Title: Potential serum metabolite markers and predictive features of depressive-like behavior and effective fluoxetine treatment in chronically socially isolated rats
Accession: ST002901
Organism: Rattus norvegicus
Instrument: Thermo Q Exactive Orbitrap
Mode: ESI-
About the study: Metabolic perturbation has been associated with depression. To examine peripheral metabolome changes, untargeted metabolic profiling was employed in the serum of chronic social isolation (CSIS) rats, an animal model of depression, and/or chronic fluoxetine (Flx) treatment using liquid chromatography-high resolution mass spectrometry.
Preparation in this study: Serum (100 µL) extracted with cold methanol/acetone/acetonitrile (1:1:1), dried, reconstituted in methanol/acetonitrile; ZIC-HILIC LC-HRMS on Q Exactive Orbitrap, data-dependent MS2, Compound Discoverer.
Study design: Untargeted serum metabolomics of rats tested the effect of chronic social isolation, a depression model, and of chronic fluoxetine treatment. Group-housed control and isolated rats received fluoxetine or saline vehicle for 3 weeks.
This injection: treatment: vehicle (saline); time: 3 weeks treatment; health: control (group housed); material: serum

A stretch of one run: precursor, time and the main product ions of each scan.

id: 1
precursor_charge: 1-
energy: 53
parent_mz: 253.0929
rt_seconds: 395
peaks:
- [91.9715, 64]
- [91.9768, 100]
- [97.0851, 43]
- [244.0714, 53]

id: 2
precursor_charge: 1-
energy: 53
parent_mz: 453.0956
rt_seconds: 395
peaks:
- [63.8889, 43]
- [107.0192, 49]
- [190.0519, 61]
- [417.1198, 100]

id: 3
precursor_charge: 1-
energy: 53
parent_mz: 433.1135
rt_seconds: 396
peaks:
- [59.0136, 17]
- [71.0141, 10]
- [80.0272, 10]
- [81.9370, 7]
- [85.0301, 10]
- [91.0198, 14]
- [91.9732, 15]
- [108.0230, 18]
- [109.0309, 17]
- [113.0264, 9]
- [136.0177, 13]
- [136.9906, 7]
- [257.0824, 23]
- [390.8694, 7]
- [433.1138, 100]

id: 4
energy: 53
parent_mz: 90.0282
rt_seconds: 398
peaks:
- [51.1967, 4]
- [57.0204, 4]
- [58.8408, 4]
- [59.2825, 4]
- [64.6158, 4]
- [65.9658, 4]
- [81.5713, 4]
- [84.5407, 4]
- [90.0284, 100]

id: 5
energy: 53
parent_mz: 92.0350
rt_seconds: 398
peaks:
- [58.4601, 13]
- [85.0675, 15]
- [92.0353, 100]

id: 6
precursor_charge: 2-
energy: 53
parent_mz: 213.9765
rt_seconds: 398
peaks:
- [57.2192, 11]
- [57.8034, 9]
- [63.0238, 12]
- [79.9577, 100]
- [100.9409, 9]
- [107.0155, 11]
- [117.0361, 37]
- [132.4821, 10]
- [134.0203, 41]
- [158.2337, 12]
- [173.9985, 49]
- [188.4226, 14]
- [190.2364, 10]
- [268.0379, 45]
- [365.5670, 12]
- [398.1255, 12]
- [403.8794, 11]

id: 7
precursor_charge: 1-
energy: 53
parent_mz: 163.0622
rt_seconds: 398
peaks:
- [51.9804, 12]
- [54.0042, 13]
- [66.0097, 53]
- [79.9577, 91]
- [80.9655, 26]
- [97.0030, 13]
- [106.0296, 100]
- [106.0767, 13]
- [118.1567, 13]

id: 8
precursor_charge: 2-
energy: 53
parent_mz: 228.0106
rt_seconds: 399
peaks:
- [59.6644, 8]
- [67.9097, 10]
- [75.4508, 11]
- [77.4476, 8]
- [79.9577, 100]
- [82.2812, 12]
- [91.9783, 10]
- [94.4841, 9]
- [102.6743, 10]
- [106.9453, 9]
- [144.9349, 11]
- [198.5385, 10]
- [281.0826, 24]
- [293.7145, 10]
- [318.9681, 9]
- [403.7864, 11]

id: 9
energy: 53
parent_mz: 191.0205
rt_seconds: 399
peaks:
- [85.0303, 100]
- [96.9804, 80]
- [136.0872, 73]
- [147.9493, 75]
- [184.0838, 77]

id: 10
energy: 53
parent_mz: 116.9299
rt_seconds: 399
peaks:
- [51.0640, 6]
- [55.9931, 6]
- [71.0503, 10]
- [92.1115, 8]
- [99.9267, 100]
- [116.9301, 75]

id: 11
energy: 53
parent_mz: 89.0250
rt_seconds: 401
peaks:
- [71.0139, 3]
- [87.0094, 2]
- [89.0251, 100]

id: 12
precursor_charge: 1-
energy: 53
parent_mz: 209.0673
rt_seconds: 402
peaks:
- [56.0855, 85]
- [63.1039, 80]
- [72.0373, 86]
- [89.0571, 88]
- [99.8089, 91]
- [103.2239, 85]
- [178.5302, 100]

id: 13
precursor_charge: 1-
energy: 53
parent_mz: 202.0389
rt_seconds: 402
peaks:
- [65.1876, 63]
- [74.2915, 100]
- [81.4093, 70]
- [127.0393, 69]
- [171.8845, 73]

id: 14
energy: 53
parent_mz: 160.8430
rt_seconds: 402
peaks:
- [59.5912, 25]
- [65.3377, 23]
- [80.7572, 27]
- [102.9576, 27]
- [129.5173, 25]
- [160.8430, 100]

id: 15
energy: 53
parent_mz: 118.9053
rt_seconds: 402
peaks:
- [55.3496, 45]
- [72.9933, 100]
- [75.0088, 76]
- [109.3727, 65]

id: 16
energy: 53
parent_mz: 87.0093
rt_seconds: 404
peaks:
- [64.2405, 13]
- [72.0042, 16]
- [87.0094, 100]

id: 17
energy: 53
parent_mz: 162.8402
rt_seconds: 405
peaks:
- [54.9488, 23]
- [55.0188, 27]
- [55.9598, 24]
- [59.0136, 61]
- [71.0140, 50]
- [80.0047, 29]
- [91.9772, 49]
- [101.0251, 68]
- [106.8585, 37]
- [162.8403, 100]

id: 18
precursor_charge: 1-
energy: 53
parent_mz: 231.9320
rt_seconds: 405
peaks:
- [51.0887, 34]
- [55.8765, 34]
- [66.9787, 40]
- [67.7364, 45]
- [69.6603, 37]
- [79.6398, 36]
- [86.9075, 44]
- [89.5111, 42]
- [93.3335, 41]
- [99.9269, 100]

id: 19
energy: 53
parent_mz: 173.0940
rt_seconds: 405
peaks:
- [58.0297, 21]
- [131.0840, 100]
- [158.9700, 15]
- [173.0939, 27]

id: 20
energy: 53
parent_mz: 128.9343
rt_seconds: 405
peaks:
- [58.3828, 100]
- [64.7591, 82]
- [71.4043, 77]
- [76.7051, 83]
- [90.9070, 86]
- [91.9742, 95]
- [92.8683, 82]

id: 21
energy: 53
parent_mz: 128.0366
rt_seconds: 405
peaks:
- [54.1542, 29]
- [87.9358, 29]
- [88.2466, 27]
- [88.7976, 29]
- [91.9763, 63]
- [97.6457, 26]
- [128.0369, 100]

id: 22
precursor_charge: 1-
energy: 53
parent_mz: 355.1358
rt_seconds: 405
peaks:
- [51.7484, 26]
- [54.5665, 25]
- [60.2745, 30]
- [61.9883, 100]
- [115.5089, 34]
- [117.2310, 33]
- [141.5689, 34]
- [165.7043, 32]
- [194.9982, 34]
- [196.7742, 34]

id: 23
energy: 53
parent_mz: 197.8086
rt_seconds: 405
peaks:
- [70.6249, 30]
- [71.7711, 30]
- [72.2963, 30]
- [76.5526, 36]
- [91.9747, 32]
- [94.5205, 26]
- [99.6537, 27]
- [121.7626, 29]
- [162.8404, 100]
- [197.8088, 77]

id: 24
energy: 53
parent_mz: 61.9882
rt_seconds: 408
peaks:
- [61.9883, 100]

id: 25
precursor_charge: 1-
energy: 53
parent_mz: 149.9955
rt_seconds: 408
peaks:
- [67.9342, 46]
- [91.9737, 61]
- [106.0065, 55]
- [149.9961, 100]

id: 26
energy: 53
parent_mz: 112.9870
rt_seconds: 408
peaks:
- [52.0102, 10]
- [64.9309, 11]
- [68.9957, 100]
- [69.0346, 13]

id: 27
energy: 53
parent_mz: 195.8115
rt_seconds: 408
peaks:
- [91.9740, 17]
- [145.0489, 11]
- [160.8433, 100]
- [195.8119, 31]

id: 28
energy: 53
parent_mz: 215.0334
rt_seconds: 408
peaks:
- [74.4556, 71]
- [91.9740, 96]
- [122.8957, 100]
- [193.2222, 80]

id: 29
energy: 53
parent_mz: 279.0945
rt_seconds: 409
peaks:
- [60.9375, 74]
- [91.9745, 100]
- [99.9086, 77]
- [253.0208, 76]

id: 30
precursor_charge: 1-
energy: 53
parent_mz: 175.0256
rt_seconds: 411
peaks:
- [50.8643, 20]
- [52.1595, 19]
- [55.4081, 21]
- [58.1539, 21]
- [65.8601, 21]
- [70.3802, 23]
- [74.2805, 20]
- [75.1534, 18]
- [87.0095, 100]
- [100.2270, 22]
- [139.7217, 24]
- [152.1201, 24]
